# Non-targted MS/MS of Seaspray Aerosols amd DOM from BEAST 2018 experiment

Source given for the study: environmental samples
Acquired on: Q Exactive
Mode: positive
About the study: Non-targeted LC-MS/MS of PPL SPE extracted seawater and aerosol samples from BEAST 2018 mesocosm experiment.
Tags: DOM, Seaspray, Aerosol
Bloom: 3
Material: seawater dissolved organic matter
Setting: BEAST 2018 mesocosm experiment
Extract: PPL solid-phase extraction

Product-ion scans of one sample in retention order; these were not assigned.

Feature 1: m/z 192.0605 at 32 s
128.018, 100 / 146.029, 21 / 100.024, 14 / 151.034, 9 / 110.008, 8 / 105.003, 7 / 118.034, 5 / 86.992, 3

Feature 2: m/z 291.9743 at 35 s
268.959, 100 / 90.976, 27 / 250.948, 11 / 291.975, 10 / 102.854, 5 / 84.080, 4

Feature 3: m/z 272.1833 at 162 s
227.174, 100 / 100.111, 49 / 209.163, 25 / 204.122, 7 / 272.185, 6

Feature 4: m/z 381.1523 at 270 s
381.149, 100 / 363.141, 53 / 317.137, 49 / 345.131, 45 / 335.149, 35 / 299.125, 34 / 243.100, 31 / 317.102, 31 / 229.120, 30 / 215.105, 29 / 257.116, 28 / 349.132, 28 / 86.096, 25 / 187.111, 25

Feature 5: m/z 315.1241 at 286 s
120.080, 100 / 293.997, 92 / 225.101, 91 / 95.085, 86 / 93.069, 62 / 91.038, 58 / 105.069, 56 / 227.181, 52 / 275.986, 49 / 82.065, 49 / 119.085, 48 / 109.101, 47 / 83.085, 47 / 133.100, 46

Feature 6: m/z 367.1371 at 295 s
367.134, 100 / 349.124, 39 / 303.122, 33 / 215.105, 30 / 331.153, 28 / 349.166, 27 / 303.158, 25 / 331.116, 24 / 173.095, 24 / 257.115, 24 / 285.147, 24 / 289.106, 23 / 275.127, 23 / 321.132, 22

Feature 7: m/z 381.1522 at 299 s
381.149, 100 / 363.143, 17 / 317.136, 15 / 345.130, 11 / 271.130, 11 / 299.125, 11 / 215.105, 10 / 257.115, 9 / 335.143, 9 / 229.121, 8 / 119.085, 8 / 161.095, 8 / 135.079, 8 / 275.127, 7

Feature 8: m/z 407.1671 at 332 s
407.166, 100 / 86.096, 11 / 389.162, 9 / 389.201, 8 / 389.278, 8 / 343.153, 6 / 95.049, 6 / 120.080, 6 / 152.070, 6 / 157.133, 6 / 297.146, 5 / 390.030, 5 / 371.146, 5 / 283.130, 5

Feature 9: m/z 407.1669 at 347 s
407.165, 100 / 389.156, 43 / 203.138, 26 / 389.202, 24 / 343.152, 24 / 361.160, 24 / 119.085, 23 / 117.054, 20 / 371.146, 19 / 86.096, 19 / 311.126, 19 / 121.101, 19 / 95.085, 19 / 241.121, 18

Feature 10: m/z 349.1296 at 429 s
349.130, 100 / 331.151, 8 / 331.189, 8 / 136.075, 6 / 313.178, 5 / 151.075, 5 / 271.132, 5 / 119.085, 5 / 303.157, 5 / 243.137, 5 / 159.116, 5 / 285.147, 4 / 133.101, 4 / 215.106, 4

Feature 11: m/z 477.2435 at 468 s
477.247, 100 / 199.093, 20 / 111.041, 17 / 121.101, 14 / 107.085, 12 / 105.069, 12 / 95.048, 11 / 147.079, 11 / 215.088, 11 / 99.044, 11 / 93.069, 10 / 171.062, 10 / 81.069, 9 / 127.036, 9

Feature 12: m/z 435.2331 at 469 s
107.085, 100 / 81.070, 95 / 95.049, 90 / 149.095, 89 / 161.095, 84 / 121.064, 82 / 119.085, 76 / 135.080, 75 / 109.100, 74 / 293.133, 74 / 361.197, 71 / 131.085, 71 / 123.080, 70 / 105.069, 70

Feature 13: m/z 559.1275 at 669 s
559.128, 100 / 523.299, 3 / 93.069, 3 / 328.252, 2

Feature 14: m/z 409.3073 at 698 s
267.173, 100 / 391.298, 72 / 409.303, 55 / 173.095, 47 / 239.142, 42 / 201.126, 31 / 83.085, 30 / 191.105, 25 / 265.156, 15 / 81.070, 15 / 237.126, 14 / 95.085, 13 / 109.100, 12 / 211.111, 11

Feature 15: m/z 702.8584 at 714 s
226.950, 100 / 158.963, 51 / 90.976, 38 / 362.924, 21 / 430.911, 6 / 294.938, 6 / 91.057, 4

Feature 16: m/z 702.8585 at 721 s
226.950, 100 / 158.963, 48 / 90.976, 36 / 362.924, 17 / 430.912, 6 / 294.936, 4

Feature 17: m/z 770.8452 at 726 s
226.950, 100 / 158.963, 49 / 90.976, 39 / 362.924, 24 / 430.912, 12 / 294.938, 4 / 226.973, 4

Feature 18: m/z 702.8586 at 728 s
226.950, 100 / 158.963, 53 / 90.976, 36 / 362.924, 19 / 294.937, 5 / 430.910, 5

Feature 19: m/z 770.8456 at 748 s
226.950, 100 / 158.963, 46 / 90.976, 36 / 362.924, 22 / 430.911, 13 / 294.937, 5 / 226.927, 3

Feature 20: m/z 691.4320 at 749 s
623.445, 100 / 273.178, 46 / 90.976, 14 / 435.230, 11 / 395.238, 3 / 225.033, 3

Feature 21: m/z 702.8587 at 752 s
226.950, 100 / 158.963, 52 / 90.976, 38 / 362.924, 20 / 430.912, 5 / 294.937, 5

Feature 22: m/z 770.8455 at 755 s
226.950, 100 / 158.963, 45 / 90.976, 37 / 362.924, 20 / 430.910, 11 / 294.938, 4

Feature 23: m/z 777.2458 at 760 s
91.057, 100 / 357.066, 46 / 356.068, 46 / 355.067, 41 / 299.059, 36 / 300.060, 33 / 361.025, 32 / 285.007, 31 / 358.066, 30 / 287.005, 28 / 301.058, 26 / 360.027, 26 / 286.008, 24 / 359.026, 23

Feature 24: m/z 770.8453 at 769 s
226.950, 100 / 158.963, 48 / 90.976, 36 / 362.924, 23 / 430.912, 13 / 294.937, 4 / 226.927, 3

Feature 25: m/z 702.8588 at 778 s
226.950, 100 / 158.963, 52 / 90.976, 40 / 362.924, 20 / 294.937, 6 / 430.910, 6

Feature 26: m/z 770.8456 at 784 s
226.950, 100 / 158.963, 54 / 90.976, 40 / 362.924, 21 / 430.911, 9 / 294.937, 4

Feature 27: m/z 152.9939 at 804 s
111.968, 100 / 89.001, 89 / 129.978, 57 / 98.007, 46 / 112.017, 35 / 88.952, 28 / 117.959, 24 / 100.014, 23 / 88.004, 14 / 101.011, 14 / 135.969, 11 / 152.994, 10 / 140.974, 10 / 97.009, 9
